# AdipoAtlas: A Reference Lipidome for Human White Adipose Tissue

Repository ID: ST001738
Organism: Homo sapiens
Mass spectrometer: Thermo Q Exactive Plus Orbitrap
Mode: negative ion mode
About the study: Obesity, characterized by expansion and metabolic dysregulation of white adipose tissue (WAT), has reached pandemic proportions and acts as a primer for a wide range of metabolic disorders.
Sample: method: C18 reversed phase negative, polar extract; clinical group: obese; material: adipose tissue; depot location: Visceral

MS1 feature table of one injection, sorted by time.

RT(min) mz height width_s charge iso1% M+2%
5.67 520.910 7.5e4 105 - - -
5.68 316.948 4.9e5 149 1 7 3
5.68 514.893 1.7e5 143 - - -
5.68 362.941 1.7e5 142 - - -
5.68 238.932 1.6e5 143 - - -
5.68 368.889 1.2e5 148 - - -
5.68 492.899 4.1e4 102 - - -
5.69 384.935 2.4e5 127 - - -
5.69 387.156 1.2e5 10 1 23 -
5.69 436.877 6.8e4 108 - - -
5.69 234.761 5.2e4 34 - - -
5.69 243.953 5.1e4 121 - - -
5.69 650.868 4.9e4 44 - - -
5.69 370.886 4.4e4 103 - - -
5.70 129.976 1.9e5 197 - - -
5.70 452.923 1.6e5 106 - - -
5.70 232.915 1.1e5 190 - - -
5.70 288.936 9.3e4 10 1 14 -
5.70 240.929 5.8e4 118 - - -
5.70 644.851 4.8e4 18 - - -
5.70 216.937 4.8e4 151 - - -
5.71 440.889 1.5e5 179 1 11 -
5.71 191.946 1.0e5 212 - - -
5.72 304.914 2.2e5 238 - - -
5.72 306.919 1.5e5 144 - - -
5.72 259.933 5.0e4 179 - - -
5.76 206.973 7.9e5 26 - - -
5.81 206.972 8.0e5 3 - - -
5.82 158.978 5.3e5 29 - - -
5.83 676.305 2.1e5 13 1 30 7
5.83 530.302 8.8e4 10 1 25 28
5.83 388.343 8.6e4 10 1 31 -
5.83 806.263 5.0e4 10 1 33 -
5.83 608.318 4.7e5 13 1 28 6
5.83 590.346 1.5e5 13 1 34 -
5.83 744.293 8.1e4 12 - - -
5.83 598.289 6.0e4 12 1 35 36
5.83 480.309 5.6e4 11 1 29 -
5.83 738.276 4.8e4 13 1 40 -
5.84 670.288 6.6e4 10 1 31 -
5.84 812.280 4.5e4 11 1 32 -
5.86 206.972 7.9e5 5 - - -
5.88 494.289 8.3e4 12 1 28 -
5.88 288.936 7.6e4 5 - - -
5.91 134.865 7.3e5 42 - - -
5.91 509.288 2.1e5 12 - - -
5.94 520.265 5.7e4 12 1 27 -
5.95 381.231 2.5e5 10 1 18 -
5.95 460.283 6.5e4 12 1 26 -
5.95 510.291 6.1e4 10 - - -
5.96 452.278 4.7e5 11 1 22 4
5.96 359.165 7.3e4 10 - - -
5.97 387.160 5.2e4 11 - - -
5.98 344.085 4.1e4 9 - - -
5.99 354.114 1.8e5 11 1 14 -
6.00 225.186 8.9e4 13 - - -
6.02 288.936 8.1e4 10 - - -
6.05 164.947 6.2e4 159 - - -
6.06 271.228 1.3e5 10 1 20 -
6.07 299.259 1.9e5 10 - - -
6.09 255.233 5.1e4 17 - - -
6.12 294.953 1.5e5 38 - - -
6.12 386.197 1.1e5 10 - - -
6.12 641.377 1.0e5 9 - - -
6.13 206.972 7.4e5 6 - - -
6.15 108.935 1.4e5 246 - - -
6.15 634.334 7.6e4 10 1 41 -
6.16 573.390 7.7e5 11 1 29 6
6.16 425.258 1.4e5 9 1 20 -
6.16 572.384 4.8e4 11 - - -
6.17 566.346 7.1e5 11 1 29 6
6.18 206.972 8.5e5 11 - - -
6.18 297.243 8.0e4 24 - - -
6.19 520.304 7.4e4 13 1 30 -
6.21 221.025 8.7e4 301 - - -
6.22 682.262 4.2e4 13 - - -
6.22 473.282 1.7e5 10 1 29 -
6.22 360.275 7.4e4 9 1 26 -
6.22 540.348 4.2e4 6 - - -
6.23 102.957 8.0e4 5 - - -
6.23 129.936 6.4e4 46 - - -
6.28 485.338 1.5e5 10 1 22 -
6.28 540.308 1.2e5 10 1 24 -
6.28 1103.649 1.0e5 10 - - -
6.28 146.961 1.3e5 5 - - -
6.28 540.352 1.2e5 7 1 27 -
6.28 692.279 5.3e4 16 - - -
6.28 739.279 4.8e4 16 - - -
6.29 530.301 3.1e5 16 - - -
6.29 480.309 3.1e5 12 1 28 -
6.29 1035.662 2.3e5 10 - - -
6.29 670.288 2.2e5 15 - - -
6.29 654.309 8.1e4 14 - - -
6.29 469.283 6.7e4 9 - - -
6.29 135.085 5.3e4 12 - - -
6.29 112.984 4.1e4 13 - - -
6.31 269.212 6.8e4 12 1 17 -
6.31 511.306 4.3e4 7 - - -
6.32 744.293 1.9e5 18 1 34 9
6.32 598.289 1.9e5 16 1 26 32
